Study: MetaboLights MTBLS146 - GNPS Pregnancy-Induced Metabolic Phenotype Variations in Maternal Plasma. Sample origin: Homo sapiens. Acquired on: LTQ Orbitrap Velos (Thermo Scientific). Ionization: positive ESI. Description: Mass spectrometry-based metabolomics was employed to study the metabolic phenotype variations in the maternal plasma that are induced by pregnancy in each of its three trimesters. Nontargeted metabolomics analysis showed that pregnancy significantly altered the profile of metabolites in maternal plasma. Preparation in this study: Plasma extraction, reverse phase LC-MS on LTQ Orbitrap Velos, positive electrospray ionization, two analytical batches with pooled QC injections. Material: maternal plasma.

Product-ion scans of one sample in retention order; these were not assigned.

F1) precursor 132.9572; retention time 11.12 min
mass, I(rel)
89.014, 0.693
90.075, 0.022
101.070, 0.566
105.139, 1.000

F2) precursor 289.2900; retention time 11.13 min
mass, I(rel)
88.092, 0.379
102.127, 0.209
106.119, 1.000
107.101, 0.136
245.277, 0.031
271.324, 0.714

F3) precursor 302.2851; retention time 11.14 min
mass, I(rel)
104.103, 0.329
131.120, 0.224
132.082, 0.859
158.137, 0.120
173.133, 0.127
183.155, 0.220
201.155, 1.000
202.142, 0.438
246.276, 0.169
285.266, 0.355

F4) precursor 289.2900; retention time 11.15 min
mass, I(rel)
88.094, 0.237
102.109, 0.117
106.111, 0.629
107.085, 0.065
244.288, 0.073
270.336, 1.000
271.305, 0.366

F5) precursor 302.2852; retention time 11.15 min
mass, I(rel)
103.142, 0.129
104.118, 0.326
131.151, 0.207
132.124, 0.903
173.173, 0.132
183.155, 0.243
201.195, 1.000
202.173, 0.419
246.286, 0.194
285.282, 0.344

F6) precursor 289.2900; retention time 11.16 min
mass, I(rel)
88.114, 0.412
102.139, 0.213
106.123, 1.000
107.115, 0.102
226.257, 0.021

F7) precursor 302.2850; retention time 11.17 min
mass, I(rel)
103.118, 0.114
104.079, 0.351
131.107, 0.219
132.112, 0.906
158.137, 0.138
183.134, 0.229
201.134, 1.000
202.129, 0.412
246.247, 0.206
285.284, 0.351

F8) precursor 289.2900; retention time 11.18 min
mass, I(rel)
88.115, 0.427
89.091, 0.034
102.140, 0.212
106.130, 1.000
107.126, 0.073

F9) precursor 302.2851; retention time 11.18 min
mass, I(rel)
104.103, 0.307
131.102, 0.209
132.092, 0.894
158.189, 0.126
173.165, 0.124
183.157, 0.245
201.154, 1.000
202.142, 0.442
246.291, 0.188
285.269, 0.343

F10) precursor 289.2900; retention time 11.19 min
mass, I(rel)
88.109, 0.395
89.115, 0.036
102.102, 0.215
106.125, 1.000
107.106, 0.083
245.304, 0.024
271.320, 0.410

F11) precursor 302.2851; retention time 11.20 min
mass, I(rel)
103.137, 0.112
131.147, 0.205
132.123, 0.811
173.187, 0.140
176.194, 0.076
183.203, 0.212
201.194, 1.000
202.188, 0.391
246.300, 0.149
285.315, 0.315

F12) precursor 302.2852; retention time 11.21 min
mass, I(rel)
104.088, 0.323
131.116, 0.221
132.116, 0.886
158.154, 0.122
173.138, 0.133
183.186, 0.214
201.162, 1.000
202.124, 0.423
246.280, 0.156
285.266, 0.282

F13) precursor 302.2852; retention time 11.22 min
mass, I(rel)
103.076, 0.115
104.070, 0.309
131.092, 0.233
132.086, 0.879
173.127, 0.133
183.143, 0.234
201.123, 1.000
202.128, 0.421
246.256, 0.166
285.243, 0.241

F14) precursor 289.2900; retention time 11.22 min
mass, I(rel)
89.084, 0.030
102.136, 0.187
106.134, 1.000
107.108, 0.073
245.302, 0.023
271.342, 0.406

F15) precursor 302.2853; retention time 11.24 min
mass, I(rel)
104.121, 0.318
131.120, 0.210
132.118, 0.899
158.155, 0.125
173.083, 0.126
183.176, 0.235
201.159, 1.000
202.150, 0.461
246.280, 0.192
285.290, 0.208

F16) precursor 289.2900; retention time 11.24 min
mass, I(rel)
88.121, 0.210
102.188, 0.114
106.134, 0.480
107.159, 0.024
244.354, 0.068
270.351, 1.000
271.355, 0.143

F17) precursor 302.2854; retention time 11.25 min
mass, I(rel)
104.088, 0.282
131.111, 0.216
132.116, 0.899
158.138, 0.131
173.129, 0.143
183.141, 0.221
201.153, 1.000
202.148, 0.442
246.265, 0.189
285.249, 0.200

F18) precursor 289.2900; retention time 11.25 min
mass, I(rel)
88.120, 0.417
89.085, 0.037
106.125, 1.000
107.118, 0.080
226.283, 0.029

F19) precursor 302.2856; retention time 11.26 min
mass, I(rel)
104.115, 0.317
131.142, 0.205
132.116, 0.846
158.178, 0.119
173.150, 0.129
176.154, 0.096
183.163, 0.198
201.183, 1.000
202.142, 0.406
285.321, 0.166

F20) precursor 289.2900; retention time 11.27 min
mass, I(rel)
107.136, 1.000
189.172, 0.034
197.030, 0.028
199.168, 0.021
201.246, 0.027
217.144, 0.043
229.230, 0.028
242.272, 0.041
257.205, 0.092
272.047, 0.260

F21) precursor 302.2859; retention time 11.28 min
mass, I(rel)
103.111, 0.131
104.120, 0.307
131.155, 0.190
132.149, 0.865
173.172, 0.140
183.165, 0.223
201.158, 1.000
202.183, 0.428
246.301, 0.186
285.253, 0.145

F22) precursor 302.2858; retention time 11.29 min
mass, I(rel)
103.123, 0.119
104.121, 0.284
131.123, 0.190
132.112, 0.808
173.144, 0.116
183.170, 0.214
201.166, 1.000
202.164, 0.392
246.267, 0.151
285.290, 0.136

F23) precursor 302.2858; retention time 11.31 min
mass, I(rel)
103.141, 0.131
131.138, 0.201
132.150, 0.876
158.206, 0.144
173.191, 0.126
183.197, 0.203
201.202, 1.000
202.174, 0.427
246.307, 0.154
285.274, 0.122

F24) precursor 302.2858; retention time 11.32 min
mass, I(rel)
104.102, 0.340
131.125, 0.221
132.120, 0.884
158.160, 0.133
173.128, 0.137
183.150, 0.206
201.119, 1.000
202.131, 0.408
246.246, 0.148
285.222, 0.118

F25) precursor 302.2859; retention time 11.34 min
mass, I(rel)
103.100, 0.124
104.120, 0.314
131.122, 0.216
132.112, 0.878
158.154, 0.127
173.135, 0.141
183.159, 0.228
201.163, 1.000
202.149, 0.406
246.286, 0.171

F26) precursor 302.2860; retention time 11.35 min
mass, I(rel)
103.126, 0.157
104.098, 0.335
131.142, 0.246
132.101, 0.983
158.159, 0.156
173.154, 0.139
183.168, 0.231
201.189, 1.000
202.150, 0.420
246.300, 0.163

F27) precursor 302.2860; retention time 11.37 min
mass, I(rel)
103.092, 0.149
104.081, 0.361
131.097, 0.257
132.107, 1.000
158.131, 0.155
176.138, 0.123
183.150, 0.218
201.150, 0.935
202.150, 0.428
246.305, 0.159

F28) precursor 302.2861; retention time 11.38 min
mass, I(rel)
103.057, 0.142
104.072, 0.350
131.096, 0.269
132.087, 1.000
158.142, 0.156
176.127, 0.111
183.130, 0.199
201.130, 0.830
202.104, 0.369
246.243, 0.142

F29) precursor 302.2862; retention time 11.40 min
mass, I(rel)
103.118, 0.148
104.095, 0.366
131.129, 0.281
132.076, 1.000
158.162, 0.157
176.157, 0.128
183.123, 0.172
201.135, 0.782
202.162, 0.383
246.272, 0.133

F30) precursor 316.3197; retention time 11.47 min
mass, I(rel)
102.128, 0.196
106.139, 1.000
146.189, 0.040
215.262, 0.044
216.164, 0.036
228.277, 0.021
254.320, 0.029
271.201, 0.050
284.249, 0.031
299.361, 0.139
